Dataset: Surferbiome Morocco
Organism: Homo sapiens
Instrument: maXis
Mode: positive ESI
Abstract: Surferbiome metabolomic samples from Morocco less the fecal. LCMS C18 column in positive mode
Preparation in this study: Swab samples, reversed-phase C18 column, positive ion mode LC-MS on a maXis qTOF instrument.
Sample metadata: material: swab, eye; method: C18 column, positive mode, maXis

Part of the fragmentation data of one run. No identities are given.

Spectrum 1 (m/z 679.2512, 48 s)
163.0756 4
212.1326 3
236.1778 3
243.0923 3
248.0171 4
295.1364 3
297.1170 4
297.6929 3
327.0352 4
332.0186 3
337.1058 50
338.1090 7
339.1030 3
344.0426 3
365.1365 100
366.1407 32
367.1477 8
442.8692 3
451.1193 4
479.8294 3

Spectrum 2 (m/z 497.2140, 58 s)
84.0797 9
133.0476 9
145.0489 7
150.0715 7
185.0812 17
186.0877 15
206.0389 7
227.0949 9
233.0861 7
243.1021 8
253.0987 7
259.1079 7
264.1238 8
267.0459 7
282.1847 8
311.1808 8
317.1141 8
336.1460 7
337.1067 100
337.2440 7
338.0695 7
338.1084 23
347.1374 18
359.2656 8
365.1370 28
366.1496 8
454.2912 7
476.1090 8

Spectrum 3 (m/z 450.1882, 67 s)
78.0700 10
106.0477 13
115.1184 10
133.1026 13
138.1236 9
193.0559 14
229.9655 10
233.0840 10
237.1074 10
243.0922 11
261.1086 9
264.0851 11
265.0680 15
272.1573 13
283.1205 12
286.0649 10
289.1428 10
291.0354 9
307.1021 10
318.0104 9
337.1054 100
337.4047 12
338.1108 27
338.1609 10
339.1109 15
339.7530 9
362.0972 12
403.0762 10

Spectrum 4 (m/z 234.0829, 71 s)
86.1079 72
99.0808 63
101.9387 90
101.9528 39
113.8719 8
113.9631 80
121.0979 49
123.0395 53
125.0587 73
141.0877 81
156.1692 24
168.0685 68
177.0957 52
183.0979 70
186.0470 78
189.0225 67
189.0416 67
199.0931 48
203.0820 76
204.0406 78
205.0072 61
205.1040 71
215.8343 19
216.0212 75
217.0392 65
217.1054 89
232.0987 63
234.0800 100

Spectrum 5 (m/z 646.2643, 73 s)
105.0347 13
149.0617 63
150.0741 11
232.9413 12
236.1226 10
273.1419 10
292.0026 10
303.1019 12
307.1542 11
315.1216 27
315.2794 10
316.1375 17
317.1206 16
332.1483 29
335.1767 12
335.2164 16
337.1037 100
349.7700 11
353.1165 13
373.0808 10
380.1365 11
432.1292 12
432.9188 16
455.0795 15
484.1452 15
509.0704 11
566.3992 12
630.2099 13

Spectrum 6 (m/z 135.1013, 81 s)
89.0560 21
116.9772 17
117.0918 17
119.1045 14
135.1008 100

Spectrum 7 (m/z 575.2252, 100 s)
137.8806 16
179.1836 16
192.0131 13
195.0079 15
210.1249 17
233.0753 15
242.0610 12
255.0123 12
255.1075 12
259.1302 15
260.1873 14
261.1122 33
265.1390 11
285.6916 12
305.1367 11
309.1012 14
317.0785 16
337.1060 50
338.1210 14
339.1008 13
341.1502 15
365.1364 100
365.2054 10
366.1408 40
402.0589 20
416.1997 16
434.0693 10
474.1588 19

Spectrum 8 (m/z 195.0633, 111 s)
93.0684 68
97.0982 59
100.1264 7
107.0531 74
122.1085 76
135.0430 49
136.0746 67
139.0807 100
149.0286 52
152.9490 49
155.0657 51
159.1269 68
160.9854 57
176.0496 22
176.1050 61
177.0877 48
177.1274 44
178.0837 59
180.2177 7
187.0271 7
191.1300 62
195.0651 74

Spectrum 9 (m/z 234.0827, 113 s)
83.0819 69
102.8600 8
105.0306 45
127.1077 68
129.0673 68
130.0448 78
135.0360 62
138.1048 36
145.0369 71
146.8284 53
157.0847 77
163.0730 53
170.9932 45
179.1145 67
181.1288 44
185.0802 41
193.0862 43
199.0932 47
202.0464 65
203.0649 41
205.0698 98
212.0688 84
215.0289 63
217.1095 58
229.0229 62
232.0653 33
234.0811 100

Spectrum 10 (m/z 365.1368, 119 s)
95.0446 6
101.0695 7
102.9488 7
115.0353 9
117.0869 7
121.0980 7
165.1562 9
166.1233 7
167.0711 16
181.0701 7
184.0730 6
184.0965 6
185.0816 7
185.1156 7
195.1359 6
199.1316 8
221.0050 6
228.0914 11
247.0476 7
251.0915 7
283.1340 7
300.1366 7
310.0564 8
325.0934 7
331.2114 6
345.1328 7
350.1884 8
365.1365 100

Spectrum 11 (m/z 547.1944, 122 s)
149.0601 4
163.0729 9
167.1470 4
193.0447 7
209.0716 4
227.0845 7
227.1225 4
233.0770 20
233.1537 4
234.0760 5
234.1261 4
252.1759 4
277.1085 4
283.1504 4
297.1201 4
334.0535 4
337.1054 100
337.1800 4
338.1098 11
339.1118 6
343.1248 4
359.0733 4
366.1227 4
381.0362 4
392.2069 4
410.1026 4
445.6719 4
509.4785 4

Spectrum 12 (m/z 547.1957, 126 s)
82.0505 4
132.0977 6
147.0815 5
184.0729 5
185.0776 4
190.1008 5
201.0813 6
213.0687 5
225.0631 4
233.0775 20
234.0744 5
239.1565 5
242.1416 5
243.0549 5
271.1056 5
317.1283 5
322.1679 5
331.8084 5
336.8134 5
337.1038 100
338.1111 27
339.1110 7
365.1372 6
367.1113 5
430.0821 5
474.1808 5
500.1753 4
528.0093 5

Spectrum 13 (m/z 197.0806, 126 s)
78.0823 24
86.0599 27
95.0881 36
107.0470 21
109.0617 23
112.0738 30
125.0597 83
137.0626 29
139.0667 28
139.0854 25
151.0371 93
152.0424 50
153.0879 26
154.0598 26
166.0618 24
171.0868 30
174.9757 23
175.1145 28
175.2145 34
178.0546 29
179.0675 26
179.1075 31
181.0834 29
181.1215 24
183.2028 22
185.0424 29
185.1236 25
197.0802 100

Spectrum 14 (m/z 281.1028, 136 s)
98.9760 24
99.0433 41
108.1296 31
121.0652 31
124.9921 27
125.1366 29
127.0429 22
133.0843 24
137.1045 23
146.0899 26
149.1330 22
170.9985 29
178.0387 23
183.0737 22
185.0792 69
193.0642 23
195.0256 27
198.9419 26
234.0350 24
252.0657 22
263.0960 39
263.1266 26
265.1448 32
265.2326 22
268.0712 100
269.0736 30
277.0786 35
281.1030 50

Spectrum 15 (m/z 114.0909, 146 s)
104.9819 1
114.0905 100

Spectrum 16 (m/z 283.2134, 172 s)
80.0230 5
112.0867 38
113.0830 5
119.0893 6
123.0426 5
140.0435 5
149.1318 5
154.1245 5
165.0873 6
179.0001 8
181.0538 8
183.0998 10
187.1059 5
193.0945 6
200.0648 6
219.1734 5
225.1099 5
226.1131 5
237.2235 5
241.0723 9
247.1048 6
251.1258 6
265.1437 9
265.2200 5
267.1322 6
267.1716 36
273.0753 6
283.2124 100

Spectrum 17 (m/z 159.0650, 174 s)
80.0532 12
84.0851 12
95.0849 15
96.0890 10
99.0412 8
99.0788 12
103.0334 12
111.1077 13
113.0587 6
113.0935 11
123.0791 4
126.0476 14
132.1067 3
133.0314 13
134.0168 12
135.0244 12
141.0926 14
144.8406 4
159.0633 100

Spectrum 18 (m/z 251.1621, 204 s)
89.0583 9
97.1001 12
110.0646 11
113.0714 11
123.0129 10
123.1165 10
133.1013 12
137.1370 10
138.0674 13
139.0338 10
148.1150 11
149.0965 10
155.9158 15
163.0830 13
177.0902 11
189.1630 10
193.0861 17
203.0705 10
203.8843 10
205.0384 10
210.0183 10
211.0942 12
230.1191 12
232.0622 12
234.1412 10
236.0095 10
245.0422 11
251.1614 100

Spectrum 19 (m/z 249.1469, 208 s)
97.0608 9
99.0806 13
105.0345 10
109.0615 8
109.1030 9
118.9633 8
127.0717 10
143.1159 12
150.0566 8
162.9940 9
171.1151 10
173.0945 10
174.1212 9
184.0699 11
188.0722 11
189.1293 9
191.1101 11
195.0993 9
197.0980 8
201.0921 14
207.1413 8
213.1315 11
213.1641 11
215.0927 9
228.0548 9
231.1440 9
236.9691 10
249.1450 100

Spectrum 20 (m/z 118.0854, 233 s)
83.0493 24
118.0873 100

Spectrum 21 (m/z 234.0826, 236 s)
119.0828 29
121.1045 33
125.1098 25
133.0957 32
151.0496 31
151.1132 21
154.0401 30
155.1375 23
156.1419 23
157.0872 16
158.1129 26
159.0692 23
163.1492 22
179.0844 28
187.0733 29
188.1107 20
189.1345 16
192.0408 16
197.1374 23
198.0288 13
202.8243 17
205.0898 17
211.0164 26
213.0774 22
216.1030 18
222.1085 17
231.0853 22
234.0852 100

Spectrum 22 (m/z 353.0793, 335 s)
85.0613 29
139.0595 21
149.0964 23
149.1300 22
160.1113 22
167.1161 25
183.0950 19
190.1253 24
207.1330 25
207.1530 18
215.1862 27
233.2204 22
239.1624 26
261.2078 21
261.2400 21
269.1026 19
301.1943 26
309.2234 24
317.2625 17
320.2366 21
333.2400 21
334.2517 24
334.3077 19
335.2570 18
336.2374 18
337.2363 19
351.2170 34
353.0808 100

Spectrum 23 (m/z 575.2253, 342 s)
97.0995 10
99.0472 7
117.0890 7
157.0847 7
171.1060 6
175.1134 7
213.1122 9
227.1276 14
235.1328 7
258.2778 8
259.2830 6
261.1103 33
262.1150 8
267.1725 7
269.1093 8
275.2024 10
276.1827 7
279.1906 8
312.1915 8
337.1047 100
338.1080 19
339.1105 10
419.2795 8
537.3456 9
559.3861 8
566.2336 7
573.2952 8
573.3704 14

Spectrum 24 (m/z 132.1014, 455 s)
75.9660 6
86.0947 62
109.0159 13
111.0176 13
112.0148 23
114.9562 14
115.9623 6
120.0217 4
126.9553 9
132.1002 100

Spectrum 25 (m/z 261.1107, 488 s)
79.8986 12
79.9519 5
95.1318 35
109.1012 34
144.9341 3
165.1383 3
173.9695 3
178.0440 3
179.1811 18
184.1026 31
187.8082 3
202.9857 3
227.1376 16
228.0223 19
256.1089 3
261.1112 100

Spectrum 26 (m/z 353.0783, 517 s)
109.0968 45
117.0887 39
151.1104 54
170.0946 29
177.1641 44
195.1187 22
196.0528 48
197.1845 30
199.0928 29
228.2019 24
230.1369 30
256.1178 19
282.1340 33
288.1593 29
295.1390 25
308.1020 42
313.3123 24
317.2338 27
325.0351 13
331.2974 27
334.1147 37
334.3000 32
335.2821 36
338.3430 23
348.0798 25
349.3122 46
351.2155 100
353.0787 42

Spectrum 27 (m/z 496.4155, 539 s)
82.0305 12
105.0792 11
107.9639 11
118.9762 12
124.1197 13
131.0825 11
137.1294 11
140.0714 11
153.0592 10
153.0937 11
161.1136 13
163.1461 11
175.1298 11
183.2130 13
204.1366 11
220.1362 13
222.1497 16
226.1404 10
233.1713 11
262.1914 11
315.9708 11
338.1018 11
346.0760 11
361.2908 11
420.1785 10
481.4359 10
494.4110 19
496.4124 100

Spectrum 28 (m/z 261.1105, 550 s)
149.0817 7
167.1082 6
168.8266 7
168.9119 8
170.0920 7
198.0844 8
220.8271 8
221.0724 8
245.1415 5
252.1566 10
261.1111 100

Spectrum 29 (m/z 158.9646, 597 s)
90.9754 100
90.9931 16
91.1282 6
97.0649 13
154.0301 13
158.9638 19
